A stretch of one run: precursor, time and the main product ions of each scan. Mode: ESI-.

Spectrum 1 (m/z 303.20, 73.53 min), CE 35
285.22 <1000>

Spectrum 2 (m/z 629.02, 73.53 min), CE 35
377.01 <1000> | 378.11 <243>

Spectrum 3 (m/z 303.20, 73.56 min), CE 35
285.23 <1000> | 287.24 <30>

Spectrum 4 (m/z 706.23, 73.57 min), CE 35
200.71 <26> | 332.29 <20> | 454.25 <1000> | 455.23 <287> | 464.20 <32> | 645.33 <23> | 646.08 <27> | 660.02 <37> | 670.40 <276> | 688.08 <23>

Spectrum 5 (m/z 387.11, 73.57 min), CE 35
329.39 <27> | 341.12 <1000> | 342.23 <58> | 343.11 <46> | 369.35 <111> | 371.07 <29>

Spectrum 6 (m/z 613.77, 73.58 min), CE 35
192.93 <170> | 271.08 <132> | 307.38 <210> | 325.79 <343> | 329.20 <176> | 464.11 <172> | 468.04 <155> | 478.01 <277> | 500.72 <299> | 514.53 <131> | 516.68 <186> | 518.52 <151> | 542.09 <160> | 552.26 <556> | 553.38 <185> | 566.82 <237> | 567.93 <448> | 569.36 <265> | 576.53 <141> | 578.80 <120> | 585.88 <180> | 595.46 <1000>

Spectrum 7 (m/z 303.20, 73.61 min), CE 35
285.20 <1000> | 287.30 <26>

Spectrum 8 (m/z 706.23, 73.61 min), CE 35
200.90 <32> | 454.24 <1000> | 455.25 <475> | 536.45 <29> | 659.77 <27> | 668.39 <38> | 670.48 <309> | 688.10 <62>

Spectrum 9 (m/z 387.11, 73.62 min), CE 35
293.47 <22> | 303.31 <26> | 325.37 <44> | 329.48 <29> | 340.60 <50> | 341.24 <1000> | 343.24 <48> | 358.36 <26> | 369.28 <199> | 371.21 <37>

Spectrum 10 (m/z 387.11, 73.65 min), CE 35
161.19 <30> | 341.26 <1000> | 368.39 <34> | 369.09 <84>

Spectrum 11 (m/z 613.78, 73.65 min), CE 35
243.19 <430> | 361.13 <268> | 372.30 <298> | 438.10 <161> | 507.76 <268> | 518.37 <295> | 522.46 <729> | 523.52 <891> | 524.87 <720> | 541.67 <229> | 547.23 <463> | 567.26 <811> | 568.07 <1000> | 569.94 <312> | 575.39 <143> | 576.91 <423> | 580.51 <200> | 586.45 <152> | 588.43 <179> | 595.89 <276> | 599.50 <139> | 604.54 <357>

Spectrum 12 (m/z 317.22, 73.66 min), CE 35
273.10 <25> | 299.26 <1000> | 301.36 <21>

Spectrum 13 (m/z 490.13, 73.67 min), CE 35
202.92 <23> | 232.04 <22> | 297.10 <26> | 323.20 <36> | 367.13 <24> | 380.23 <25> | 395.07 <27> | 404.05 <32> | 446.47 <45> | 448.19 <86> | 454.30 <349> | 455.25 <114> | 456.33 <1000> | 474.08 <52> | 474.98 <38>

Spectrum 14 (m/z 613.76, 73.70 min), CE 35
238.33 <92> | 286.89 <92> | 325.18 <150> | 327.52 <323> | 345.22 <341> | 346.48 <187> | 399.31 <113> | 477.10 <425> | 517.31 <118> | 523.39 <118> | 526.68 <333> | 529.98 <245> | 545.21 <214> | 550.10 <91> | 567.32 <1000> | 568.10 <485> | 576.88 <260> | 585.28 <132> | 594.91 <264> | 595.52 <401> | 596.52 <118> | 597.13 <359>

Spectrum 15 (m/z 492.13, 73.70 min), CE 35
202.91 <23> | 329.40 <26> | 345.18 <29> | 402.35 <54> | 403.23 <28> | 405.27 <21> | 417.18 <24> | 420.35 <29> | 440.04 <20> | 445.42 <74> | 446.19 <102> | 453.44 <38> | 454.27 <490> | 455.62 <494> | 456.28 <1000> | 457.25 <22> | 459.66 <20> | 473.53 <53> | 474.14 <87> | 477.05 <27>

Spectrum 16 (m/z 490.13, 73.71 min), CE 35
342.73 <20> | 443.73 <20> | 454.23 <1000> | 455.35 <39>

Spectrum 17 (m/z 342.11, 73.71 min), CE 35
101.96 <46> | 113.84 <65> | 118.80 <39> | 131.86 <47> | 143.85 <107> | 162.03 <88> | 178.88 <183> | 180.08 <134> | 183.27 <39> | 185.11 <40> | 199.01 <64> | 201.18 <43> | 255.18 <56> | 296.15 <56> | 297.65 <207> | 298.45 <76> | 306.11 <72> | 310.23 <39> | 323.37 <1000> | 324.30 <190> | 325.38 <156> | 326.26 <90>

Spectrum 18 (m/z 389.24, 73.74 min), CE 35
157.19 <85> | 158.85 <135> | 172.94 <69> | 191.03 <128> | 215.16 <93> | 227.35 <114> | 247.21 <156> | 261.20 <143> | 273.11 <85> | 275.29 <360> | 289.16 <109> | 299.36 <74> | 303.31 <99> | 327.23 <102> | 328.27 <59> | 329.44 <79> | 342.72 <130> | 343.50 <162> | 345.83 <196> | 353.15 <444> | 357.23 <113> | 371.34 <1000>

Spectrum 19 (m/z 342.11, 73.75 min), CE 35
113.03 <108> | 130.92 <46> | 142.99 <27> | 144.12 <27> | 149.15 <23> | 161.97 <25> | 179.07 <219> | 180.05 <209> | 184.09 <57> | 195.14 <32> | 199.08 <51> | 213.22 <37> | 268.02 <29> | 271.48 <55> | 285.15 <25> | 296.29 <35> | 297.25 <112> | 306.06 <48> | 311.74 <52> | 323.33 <1000> | 324.32 <326> | 325.41 <89>

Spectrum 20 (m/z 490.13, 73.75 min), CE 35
420.21 <23> | 433.32 <32> | 443.59 <52> | 445.62 <44> | 446.67 <27> | 452.28 <31> | 454.26 <1000> | 455.28 <45> | 471.09 <22> | 472.38 <27>

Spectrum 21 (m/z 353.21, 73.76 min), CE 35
229.19 <68> | 257.22 <41> | 259.32 <104> | 291.25 <24> | 294.93 <25> | 307.12 <44> | 308.91 <97> | 309.60 <24> | 315.91 <25> | 319.48 <39> | 325.14 <29> | 335.25 <1000> | 337.39 <308>

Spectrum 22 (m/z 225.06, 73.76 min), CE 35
125.12 <25> | 127.11 <24> | 141.01 <29> | 155.18 <27> | 165.07 <30> | 179.04 <656> | 181.13 <169> | 183.05 <27> | 197.16 <93> | 207.15 <1000> | 208.93 <57> | 210.31 <21>

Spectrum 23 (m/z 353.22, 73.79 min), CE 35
165.02 <25> | 183.97 <27> | 198.95 <34> | 215.07 <25> | 233.26 <34> | 239.13 <22> | 243.18 <23> | 251.30 <32> | 259.32 <73> | 285.22 <59> | 291.12 <35> | 293.03 <27> | 299.29 <22> | 305.19 <27> | 307.21 <100> | 309.28 <96> | 311.41 <25> | 317.22 <78> | 324.87 <39> | 335.30 <1000> | 336.56 <25> | 337.46 <129>

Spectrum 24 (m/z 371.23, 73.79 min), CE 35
172.91 <27> | 180.95 <24> | 231.18 <25> | 255.06 <47> | 269.07 <30> | 285.27 <21> | 301.24 <36> | 303.41 <37> | 308.40 <24> | 311.28 <52> | 313.01 <34> | 325.19 <57> | 327.18 <53> | 329.44 <31> | 335.32 <46> | 336.82 <30> | 339.45 <33> | 352.78 <202> | 353.42 <1000> | 355.34 <75>

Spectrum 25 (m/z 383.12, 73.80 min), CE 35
143.01 <28> | 296.96 <27> | 298.22 <36> | 309.87 <23> | 314.70 <20> | 315.37 <47> | 321.66 <29> | 323.14 <310> | 325.36 <20> | 337.19 <22> | 339.26 <105> | 341.26 <1000> | 347.27 <21> | 365.19 <89> | 367.11 <24>

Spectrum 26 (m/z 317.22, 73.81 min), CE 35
288.93 <29> | 299.24 <1000> | 301.21 <36>

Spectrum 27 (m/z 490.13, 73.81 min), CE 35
324.67 <21> | 443.33 <38> | 454.20 <1000> | 471.45 <50>

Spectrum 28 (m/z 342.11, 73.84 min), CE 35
113.02 <69> | 131.75 <27> | 143.92 <62> | 149.10 <38> | 161.00 <110> | 178.95 <183> | 179.91 <136> | 182.99 <32> | 199.13 <44> | 233.08 <43> | 270.06 <29> | 272.28 <27> | 279.18 <42> | 281.21 <28> | 286.99 <39> | 297.25 <43> | 298.30 <104> | 321.91 <28> | 323.25 <1000> | 324.25 <332> | 325.37 <342> | 326.39 <50>

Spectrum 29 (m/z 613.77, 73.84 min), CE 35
259.99 <192> | 322.24 <107> | 333.33 <147> | 413.52 <92> | 440.99 <369> | 450.94 <151> | 483.84 <111> | 505.43 <302> | 523.13 <115> | 523.78 <270> | 525.96 <716> | 535.26 <119> | 547.03 <108> | 549.96 <87> | 554.19 <380> | 567.32 <209> | 577.41 <246> | 578.40 <136> | 581.57 <179> | 594.84 <408> | 595.56 <1000> | 596.29 <294>

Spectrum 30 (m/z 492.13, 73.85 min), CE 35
337.55 <39> | 345.00 <25> | 356.27 <23> | 420.99 <28> | 445.61 <71> | 447.41 <22> | 450.24 <37> | 454.22 <422> | 455.18 <129> | 456.31 <1000> | 457.15 <36> | 473.87 <72>

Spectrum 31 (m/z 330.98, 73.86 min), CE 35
178.94 <42> | 212.83 <26> | 216.35 <34> | 235.03 <68> | 251.33 <23> | 263.06 <59> | 269.51 <49> | 270.94 <43> | 273.33 <22> | 285.35 <70> | 286.26 <22> | 287.18 <102> | 289.24 <25> | 295.21 <39> | 303.15 <47> | 312.60 <195> | 313.36 <1000> | 314.39 <21> | 315.46 <93> | 331.16 <46>

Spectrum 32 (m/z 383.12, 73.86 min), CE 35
125.18 <51> | 143.26 <28> | 245.17 <35> | 263.22 <25> | 323.22 <361> | 325.21 <21> | 339.30 <102> | 341.25 <1000> | 347.27 <31> | 353.30 <22> | 355.45 <39> | 364.70 <122> | 365.40 <131>

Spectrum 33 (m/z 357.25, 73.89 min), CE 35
243.35 <54> | 257.36 <27> | 263.21 <33> | 295.55 <24> | 297.39 <26> | 313.25 <57> | 323.35 <84> | 327.02 <23> | 339.34 <1000> | 340.41 <21> | 341.40 <76>

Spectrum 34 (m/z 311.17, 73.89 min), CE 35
170.00 <61> | 182.99 <1000> | 183.99 <196> | 185.01 <75> | 197.02 <138> | 211.29 <25> | 215.22 <61> | 227.32 <24> | 237.14 <34> | 247.47 <74> | 248.60 <75> | 249.26 <67> | 251.13 <111> | 255.41 <54> | 265.12 <76> | 267.12 <162> | 275.32 <78> | 283.36 <25> | 293.16 <713> | 294.98 <61> | 296.90 <31> | 311.13 <103>

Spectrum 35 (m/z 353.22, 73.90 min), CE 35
166.95 <35> | 215.28 <22> | 232.63 <21> | 237.32 <24> | 241.33 <43> | 243.10 <38> | 255.04 <34> | 259.23 <100> | 261.67 <38> | 291.35 <23> | 297.26 <24> | 307.15 <67> | 309.29 <66> | 311.27 <26> | 316.04 <39> | 317.31 <42> | 317.97 <21> | 319.14 <20> | 335.31 <1000> | 336.29 <58> | 337.38 <182>

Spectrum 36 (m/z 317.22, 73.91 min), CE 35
299.24 <1000> | 301.24 <36>

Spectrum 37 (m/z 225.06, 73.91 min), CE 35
96.93 <22> | 163.30 <22> | 164.99 <22> | 179.05 <604> | 181.08 <119> | 182.89 <36> | 197.24 <90> | 205.20 <57> | 207.14 <1000> | 209.09 <45> | 209.98 <51>

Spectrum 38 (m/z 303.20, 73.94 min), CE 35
285.22 <1000> | 287.34 <22>

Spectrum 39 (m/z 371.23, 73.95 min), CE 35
259.25 <23> | 270.98 <25> | 277.35 <40> | 285.39 <41> | 301.33 <23> | 307.51 <25> | 310.88 <30> | 313.24 <49> | 325.20 <211> | 327.15 <36> | 329.24 <48> | 335.23 <99> | 337.37 <27> | 353.38 <1000> | 355.29 <38>

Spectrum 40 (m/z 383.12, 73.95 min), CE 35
128.24 <30> | 147.10 <25> | 178.44 <25> | 199.68 <22> | 221.07 <45> | 303.25 <20> | 309.14 <53> | 321.44 <35> | 323.27 <257> | 337.16 <79> | 339.25 <123> | 341.20 <1000> | 342.24 <45> | 347.05 <39> | 352.50 <26> | 364.31 <87> | 365.34 <83>

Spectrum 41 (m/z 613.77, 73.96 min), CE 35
299.16 <649> | 332.14 <150> | 341.06 <107> | 397.12 <118> | 401.20 <188> | 429.47 <203> | 439.91 <154> | 489.08 <126> | 519.26 <357> | 520.00 <125> | 527.81 <436> | 545.13 <293> | 548.95 <123> | 554.32 <132> | 564.26 <364> | 567.23 <823> | 568.12 <365> | 577.75 <171> | 578.70 <112> | 595.15 <604> | 596.00 <1000> | 613.89 <199>

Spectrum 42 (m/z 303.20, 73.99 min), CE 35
285.22 <1000> | 287.27 <27>

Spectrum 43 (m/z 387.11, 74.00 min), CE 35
329.20 <25> | 341.20 <1000> | 343.22 <24> | 345.05 <22> | 351.39 <24> | 359.27 <27> | 360.93 <21> | 368.58 <50> | 369.33 <60>

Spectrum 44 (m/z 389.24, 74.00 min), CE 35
173.05 <60> | 213.30 <61> | 227.13 <50> | 229.21 <59> | 232.99 <105> | 247.07 <54> | 257.30 <114> | 259.14 <97> | 261.24 <249> | 275.31 <197> | 289.23 <98> | 298.84 <49> | 303.27 <78> | 315.20 <81> | 339.27 <119> | 342.60 <121> | 343.35 <251> | 345.12 <116> | 353.05 <174> | 353.99 <94> | 371.32 <1000> | 376.07 <50>

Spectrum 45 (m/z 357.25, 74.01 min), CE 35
198.90 <43> | 201.28 <22> | 227.04 <22> | 229.01 <27> | 245.40 <21> | 283.22 <27> | 295.14 <42> | 297.37 <32> | 313.20 <110> | 315.23 <32> | 323.32 <127> | 339.30 <1000> | 340.17 <23> | 341.28 <175>

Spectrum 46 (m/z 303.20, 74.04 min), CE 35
285.21 <1000>

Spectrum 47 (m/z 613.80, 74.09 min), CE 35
269.11 <132> | 271.05 <103> | 293.09 <111> | 341.02 <97> | 404.45 <94> | 412.85 <122> | 442.35 <118> | 446.97 <91> | 511.12 <128> | 517.47 <244> | 539.64 <106> | 541.29 <103> | 545.27 <195> | 553.40 <354> | 566.78 <1000> | 567.45 <205> | 569.23 <171> | 575.24 <104> | 578.14 <424> | 595.47 <130> | 596.36 <280> | 603.90 <92>

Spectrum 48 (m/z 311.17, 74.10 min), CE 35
169.05 <56> | 170.02 <102> | 171.16 <69> | 181.10 <55> | 183.00 <1000> | 183.97 <157> | 222.99 <50> | 225.13 <60> | 239.25 <91> | 243.11 <40> | 247.29 <79> | 249.08 <84> | 251.29 <74> | 253.12 <43> | 265.15 <52> | 267.22 <216> | 269.05 <46> | 275.14 <134> | 281.30 <52> | 293.28 <739> | 307.04 <41> | 311.36 <181>

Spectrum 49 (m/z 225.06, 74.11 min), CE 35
84.85 <39> | 134.80 <28> | 165.20 <28> | 167.68 <24> | 179.08 <666> | 181.12 <157> | 183.14 <49> | 197.12 <75> | 207.10 <1000> | 209.25 <28> | 210.19 <26>

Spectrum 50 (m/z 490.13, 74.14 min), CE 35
442.93 <132> | 454.08 <1000> | 473.23 <59>

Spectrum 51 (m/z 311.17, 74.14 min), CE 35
170.02 <40> | 181.04 <56> | 182.97 <1000> | 183.99 <212> | 185.09 <40> | 197.13 <127> | 198.05 <42> | 223.25 <67> | 239.05 <73> | 241.25 <34> | 247.48 <75> | 249.23 <116> | 253.85 <35> | 263.22 <45> | 267.12 <90> | 267.77 <41> | 269.20 <64> | 275.33 <150> | 283.13 <43> | 293.32 <738> | 294.27 <33> | 311.37 <198>

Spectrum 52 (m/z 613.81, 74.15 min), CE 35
241.27 <126> | 267.80 <169> | 286.14 <181> | 341.31 <214> | 385.98 <116> | 399.30 <157> | 425.36 <126> | 457.35 <140> | 478.11 <89> | 484.17 <182> | 495.23 <88> | 517.95 <95> | 522.96 <275> | 531.40 <197> | 535.81 <441> | 566.99 <742> | 568.11 <479> | 568.84 <1000> | 570.59 <182> | 579.81 <489> | 592.45 <438> | 595.67 <213>

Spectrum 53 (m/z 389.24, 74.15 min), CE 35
219.17 <89> | 227.32 <67> | 233.12 <106> | 247.15 <203> | 261.32 <97> | 275.15 <369> | 288.95 <70> | 301.13 <72> | 303.33 <72> | 315.25 <94> | 327.50 <92> | 329.34 <96> | 331.33 <64> | 343.07 <172> | 345.61 <126> | 350.96 <86> | 353.37 <115> | 355.41 <164> | 360.96 <126> | 362.13 <78> | 371.27 <1000> | 372.39 <107>

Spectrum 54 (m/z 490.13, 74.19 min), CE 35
391.29 <31> | 427.45 <23> | 443.45 <70> | 444.57 <24> | 454.21 <1000> | 455.14 <46> | 472.39 <79>

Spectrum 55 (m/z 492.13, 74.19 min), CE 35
244.95 <21> | 402.46 <27> | 445.92 <36> | 446.64 <34> | 448.27 <26> | 449.04 <21> | 454.20 <451> | 455.41 <199> | 456.24 <1000> | 457.18 <40> | 460.69 <27> | 473.68 <26>

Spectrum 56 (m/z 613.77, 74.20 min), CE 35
325.59 <449> | 341.06 <409> | 343.90 <159> | 367.37 <156> | 370.31 <153> | 425.72 <301> | 433.31 <156> | 471.46 <188> | 499.62 <518> | 522.53 <179> | 523.62 <272> | 542.44 <363> | 555.03 <341> | 566.97 <334> | 567.97 <666> | 569.26 <1000> | 570.23 <363> | 577.54 <364> | 586.23 <400> | 594.86 <433> | 596.03 <259> | 604.47 <290>

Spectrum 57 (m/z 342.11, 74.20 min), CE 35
112.92 <63> | 113.98 <54> | 119.04 <94> | 120.13 <56> | 144.10 <68> | 160.86 <88> | 162.11 <77> | 167.31 <66> | 178.91 <171> | 179.88 <212> | 182.99 <47> | 187.03 <79> | 198.86 <110> | 224.20 <51> | 279.34 <47> | 297.23 <67> | 298.45 <89> | 305.34 <52> | 323.29 <1000> | 324.15 <365> | 325.25 <247> | 326.40 <51>

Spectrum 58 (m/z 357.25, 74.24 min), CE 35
295.27 <27> | 297.26 <38> | 299.45 <29> | 311.14 <60> | 313.35 <53> | 323.39 <79> | 339.26 <1000> | 341.26 <126>

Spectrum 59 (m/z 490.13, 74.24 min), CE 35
436.12 <35> | 443.51 <24> | 445.48 <34> | 454.28 <1000> | 471.66 <70>

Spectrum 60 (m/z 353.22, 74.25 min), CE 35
171.28 <32> | 181.06 <33> | 196.81 <23> | 221.17 <23> | 234.80 <20> | 243.19 <45> | 257.15 <27> | 259.30 <130> | 293.38 <25> | 306.79 <45> | 307.70 <25> | 309.27 <34> | 311.23 <29> | 317.25 <48> | 318.19 <38> | 319.17 <45> | 335.24 <1000> | 336.23 <42> | 337.30 <305>

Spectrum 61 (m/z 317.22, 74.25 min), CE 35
299.24 <1000> | 301.34 <22>

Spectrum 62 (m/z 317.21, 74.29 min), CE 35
273.08 <23> | 299.31 <1000> | 301.40 <44>

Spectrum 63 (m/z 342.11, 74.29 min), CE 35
112.86 <78> | 143.02 <69> | 144.01 <66> | 160.88 <56> | 178.89 <297> | 179.99 <234> | 241.50 <61> | 259.20 <74> | 265.45 <66> | 270.25 <65> | 280.26 <52> | 297.08 <105> | 298.05 <221> | 298.98 <120> | 305.99 <81> | 312.10 <88> | 313.11 <48> | 314.15 <83> | 323.29 <1000> | 324.26 <688> | 325.38 <234> | 326.48 <49>

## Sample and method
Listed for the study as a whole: food metagenome, blank sample
MS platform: LTQ-FT (Thermo Fisher Scientific)
This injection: food: Lactic acid bacteria beverages; organism: food metagenome
Data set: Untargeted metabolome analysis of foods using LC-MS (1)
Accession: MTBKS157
